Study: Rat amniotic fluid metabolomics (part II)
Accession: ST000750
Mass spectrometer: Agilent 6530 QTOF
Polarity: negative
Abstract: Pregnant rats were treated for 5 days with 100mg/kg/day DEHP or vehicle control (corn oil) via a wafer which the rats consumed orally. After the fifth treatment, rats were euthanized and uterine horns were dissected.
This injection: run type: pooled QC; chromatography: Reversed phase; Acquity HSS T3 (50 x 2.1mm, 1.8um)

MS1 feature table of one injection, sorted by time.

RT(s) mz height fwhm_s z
1294 969.571 1.5e3 3 -
1295 173.926 3.3e3 6 -
1295 129.937 3.2e3 6 -
1295 432.311 7.6e3 3 1
1295 474.264 1.7e3 4 -
1296 435.309 3.7e3 4 1
1296 858.585 1.4e3 3 -
1296 576.285 1.9e3 3 1
1296 102.947 1.8e3 7 -
1296 424.246 1.7e3 4 -
1297 521.243 2.9e3 4 1
1297 487.322 2.6e3 5 -
1297 475.295 1.8e3 7 1
1297 589.227 1.6e3 5 -
1297 459.274 6.5e3 4 -
1297 427.262 6.2e3 3 1
1297 449.247 3.6e3 2 -
1297 783.578 2.6e3 3 1
1298 333.204 9.5e3 4 1
1298 402.152 5.0e3 3 -
1298 444.093 3.4e3 4 1
1298 301.219 3.0e3 3 -
1298 335.221 2.7e3 18 1
1298 420.157 2.6e3 4 -
1298 455.217 2.6e3 6 -
1298 395.176 2.1e3 4 1
1298 661.444 2.1e3 3 -
1298 446.097 2.1e3 3 -
1299 498.264 5.4e3 4 -
1299 812.541 2.6e3 4 1
1299 528.283 4.8e3 6 1
1299 606.303 2.3e3 5 -
1299 455.334 2.0e3 4 -
1299 299.152 1.9e3 10 -
1299 341.215 1.7e3 4 -
1300 223.170 1.1e4 3 1
1300 659.145 1.1e4 4 1
1300 527.195 7.6e3 4 -
1300 611.378 3.1e3 5 1
1300 563.171 2.7e3 4 -
1300 102.953 2.1e3 10 -
1301 323.223 4.0e3 9 1
1301 401.190 2.1e3 14 -
1301 439.151 1.6e3 10 -
1302 451.299 2.3e3 4 -
1302 517.176 2.3e3 5 -
1302 473.181 1.9e3 5 -
1302 450.262 1.9e3 3 -
1302 487.327 1.1e4 3 1
1302 299.223 2.5e3 2 -
1302 247.169 1.8e3 6 -
1303 459.273 8.7e3 3 1
1303 783.578 3.1e3 3 1
1303 381.203 2.4e3 4 -
1303 589.233 1.7e3 3 -
1303 412.221 1.5e3 8 -
1304 630.304 3.5e3 6 1
1304 521.243 3.0e3 5 -
1304 908.603 2.9e3 3 1
1304 711.520 2.8e3 4 1
1304 211.170 2.6e3 3 -
1304 426.158 1.5e3 7 -
1304 552.288 7.5e3 6 1
1304 444.093 2.2e3 5 -
1304 634.248 2.0e3 6 -
1304 409.289 1.7e3 5 -
1305 381.258 2.1e3 4 -
1305 467.297 2.0e3 4 -
1305 293.210 1.7e3 5 -
1305 321.235 9.6e3 4 1
1305 357.203 9.2e3 4 1
1305 377.188 8.8e3 3 -
1305 860.544 8.6e3 3 1
1305 419.154 7.6e3 4 1
1305 836.544 4.7e3 4 1
1305 661.446 3.3e3 3 1
1305 301.218 2.6e3 4 -
1305 473.174 2.4e3 6 -
1305 443.155 2.0e3 11 -
1305 325.232 1.9e3 7 -
1305 685.445 1.8e3 3 -
1305 489.303 1.7e3 2 -
1305 483.299 1.6e3 3 -
1305 445.166 1.5e3 10 -
1306 576.287 1.1e4 3 1
1306 474.263 7.6e3 5 -
1306 411.216 4.4e3 11 -
1306 654.302 4.3e3 4 1
1306 318.070 3.8e3 4 -
1306 267.158 3.8e3 3 -
1306 345.237 3.5e3 6 1
1306 658.248 2.4e3 4 1
1306 884.547 2.2e3 4 -
1306 672.263 2.1e3 4 1
1306 245.176 2.0e3 3 -
1306 300.102 1.9e3 3 -
1306 299.096 5.1e3 4 -
1306 329.126 4.1e3 4 -
1306 328.099 3.8e3 4 -
1306 990.571 3.6e3 3 1
1306 407.268 2.4e3 8 -
1306 549.178 1.7e3 4 -
1307 517.241 5.9e3 3 -
1307 487.319 2.7e3 4 -
1307 966.571 1.9e3 3 1
1307 899.518 1.8e3 3 1
1307 556.325 9.3e3 3 1
1307 239.165 2.5e3 4 -
1308 284.224 6.1e3 3 -
1308 526.315 1.0e4 4 1
1308 455.215 2.2e3 5 -
1308 243.196 2.1e3 5 -
1308 516.289 2.0e3 4 -
1308 369.253 2.0e3 3 -
1308 102.943 1.9e3 4 -
1309 235.170 3.3e3 3 -
1309 365.232 3.1e3 9 1
1309 333.219 3.0e3 4 -
1309 285.240 2.9e3 5 1
1309 942.565 1.8e3 3 1
1309 299.153 2.3e3 9 -
1310 624.263 4.7e3 5 1
1310 668.275 4.2e3 4 1
1310 674.291 3.0e3 4 1
1310 478.297 2.8e3 3 -
1310 790.550 2.4e3 4 -
1310 269.212 4.9e3 3 1
1310 596.278 3.2e3 4 1
1310 736.263 2.0e3 4 1
1311 610.248 6.0e3 6 1
1311 271.228 1.0e4 4 1
1311 313.239 9.6e3 5 1
1311 102.953 1.6e3 5 -
1312 405.262 3.5e3 4 1
1312 285.244 2.6e3 4 -
1312 309.171 2.0e3 10 -
1312 880.534 2.0e3 5 1
1312 444.098 1.6e3 7 -
1312 503.331 1.6e3 11 1
1312 513.291 1.5e3 6 -
1312 377.188 9.6e3 3 -
1312 449.185 8.3e3 4 1
1312 419.154 7.5e3 3 1
1312 639.463 6.4e3 2 1
1312 661.445 6.4e3 3 1
1312 293.213 5.5e3 3 1
1312 663.461 4.5e3 3 1
1312 455.207 3.9e3 3 1
1312 543.389 3.6e3 2 -
1312 448.155 3.1e3 5 -
1312 438.130 2.8e3 3 -
1312 439.151 2.4e3 4 -
1312 421.167 2.3e3 5 1
1312 440.138 2.2e3 3 -
1312 467.159 2.0e3 6 -
1312 723.414 2.0e3 3 -
1312 459.144 1.8e3 4 -
1312 585.165 1.8e3 3 -
1312 446.099 1.8e3 3 -
1312 535.399 1.5e3 5 -
1312 329.267 1.5e3 7 -
1313 749.536 5.9e3 3 1
1313 349.238 4.0e3 15 -
1313 517.176 3.5e3 4 -
1313 445.167 2.5e3 5 -
1313 467.314 2.3e3 8 -
1313 115.040 2.2e3 3 -
1313 421.171 2.1e3 6 -
1313 473.166 2.0e3 3 -
1313 102.933 2.0e3 5 -
1313 922.615 1.7e3 4 1
1313 687.459 1.4e3 2 -
1313 585.344 6.0e3 4 -
1313 465.280 5.3e3 3 1
1313 621.320 3.6e3 3 -
1313 586.339 2.8e3 4 1
1313 445.174 2.2e3 5 -
1313 527.329 2.2e3 4 -
1313 303.232 1.5e3 6 -
1314 325.238 5.4e3 8 1
1314 337.238 4.1e3 18 1
1314 413.234 3.7e3 6 1
1314 403.202 2.0e3 4 -
1314 499.320 2.0e3 6 -
1314 619.289 2.0e3 11 1
1314 623.321 1.5e3 4 -
1314 478.310 2.0e3 4 -
1314 361.240 1.5e3 12 -
1315 389.232 5.7e3 6 1
1315 295.228 8.7e3 5 1
1315 400.249 1.8e3 4 -
1316 840.575 4.9e3 3 1
1316 838.559 4.8e3 3 1
1316 249.150 3.3e3 3 -
1316 700.306 4.6e3 3 1
1316 431.314 4.6e3 6 1
1316 864.578 4.0e3 3 1
1316 762.277 3.5e3 4 1
1316 830.264 2.0e3 3 1
1316 684.261 1.9e3 5 -
